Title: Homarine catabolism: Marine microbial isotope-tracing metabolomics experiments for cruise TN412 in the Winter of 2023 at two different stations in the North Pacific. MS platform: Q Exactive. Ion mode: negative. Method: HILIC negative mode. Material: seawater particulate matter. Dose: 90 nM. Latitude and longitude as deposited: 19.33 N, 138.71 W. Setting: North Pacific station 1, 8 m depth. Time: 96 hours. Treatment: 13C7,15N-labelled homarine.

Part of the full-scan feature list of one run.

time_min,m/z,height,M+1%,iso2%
6.48,239.107,2.5e4,-,-
6.49,61.027,6.1e4,-,-
6.49,95.975,3.8e4,-,-
6.53,132.056,4.9e4,-,-
6.53,222.970,3.3e4,-,-
6.54,111.019,1.0e5,-,-
6.54,311.169,3.7e4,-,-
6.56,107.049,4.3e4,-,-
6.59,61.004,6.5e4,-,-
6.60,114.935,7.5e4,-,-
6.62,157.012,3.7e4,-,-
6.64,207.066,7.6e4,-,-
6.64,199.170,6.3e4,-,-
6.64,283.630,4.1e4,-,-
6.65,107.035,8.1e4,-,-
6.65,61.037,4.4e4,-,-
6.65,80.916,3.5e4,-,-
6.67,211.278,3.9e4,-,-
6.67,212.877,3.8e4,-,-
6.68,87.008,4.9e4,-,-
6.68,251.032,3.1e4,-,-
6.70,112.985,3.5e4,-,-
6.73,61.027,5.6e4,-,-
6.76,83.024,1.5e5,-,-
6.76,123.901,2.4e4,-,-
6.79,184.007,3.1e4,-,-
6.85,65.013,6.5e4,-,-
6.85,129.055,3.4e4,-,-
6.87,101.023,3.0e4,-,-
6.88,164.071,9.8e4,-,-
6.90,61.017,8.4e4,-,-
6.91,61.002,2.5e5,-,-
6.91,114.935,6.2e4,-,-
6.91,166.957,4.5e4,-,-
6.91,473.283,4.5e4,-,-
6.91,115.003,3.6e4,-,-
6.93,95.024,2.8e4,-,-
6.96,61.027,8.8e4,-,-
6.96,61.004,5.4e4,-,-
6.96,172.121,5.3e4,-,-
6.96,239.113,3.5e4,-,-
6.98,210.059,1.3e5,-,-
6.98,157.011,4.0e4,-,-
6.99,141.001,1.1e5,-,-
6.99,86.024,6.4e4,-,-
6.99,211.278,4.1e4,-,-
6.99,148.051,2.5e4,-,-
7.02,128.034,3.8e4,-,-
7.02,82.960,3.7e4,-,-
7.02,95.975,3.5e4,-,-
7.02,188.093,3.5e4,-,-
7.05,96.969,3.3e4,-,-
7.05,107.049,3.0e4,-,-
7.07,293.177,6.1e4,-,-
7.08,65.013,6.8e4,-,-
7.10,146.965,2.2e5,-,-
7.10,194.906,1.0e5,-,-
7.10,112.985,6.1e4,-,-
7.10,228.932,5.6e4,-,-
7.10,114.019,3.2e4,-,-
7.10,148.025,3.0e4,-,-
7.11,61.017,9.1e4,-,-
7.11,228.070,3.4e4,-,-
7.13,148.112,4.7e4,-,-
7.16,109.040,1.9e5,-,-
7.16,91.029,1.6e5,-,-
7.16,107.035,1.6e5,-,-
7.16,132.056,1.2e5,-,-
7.16,92.024,1.0e5,-,-
7.16,81.045,5.4e4,-,-
7.16,123.055,4.6e4,-,-
7.16,95.975,3.8e4,-,-
7.17,212.134,4.7e4,-,-
7.19,61.004,7.2e4,-,-
7.19,184.007,6.4e4,-,-
7.19,157.012,3.8e4,-,-
7.19,473.283,3.6e4,-,-
7.21,135.030,3.5e4,-,-
7.22,212.132,5.0e4,-,-
7.24,355.098,4.3e4,-,-
7.24,164.035,4.0e4,-,-
7.24,109.941,2.8e4,-,-
7.25,79.956,7.5e4,-,-
7.25,114.935,5.9e4,-,-
7.25,72.992,3.5e4,-,-
7.25,99.044,2.6e4,-,-
7.28,61.027,7.9e4,-,-
7.33,214.080,1.5e5,-,-
7.35,61.017,1.6e5,-,-
7.36,91.021,2.2e5,-,-
7.36,87.008,5.3e4,-,-
7.38,116.933,3.3e4,-,-
7.38,228.070,2.9e4,-,-
7.38,101.980,2.6e4,-,-
7.39,65.013,5.5e4,-,-
7.41,134.894,2.1e5,-,-
7.41,61.998,1.2e5,-,-
7.41,377.143,4.5e4,-,-
7.42,137.940,1.2e5,-,-
7.42,120.056,3.6e4,-,-
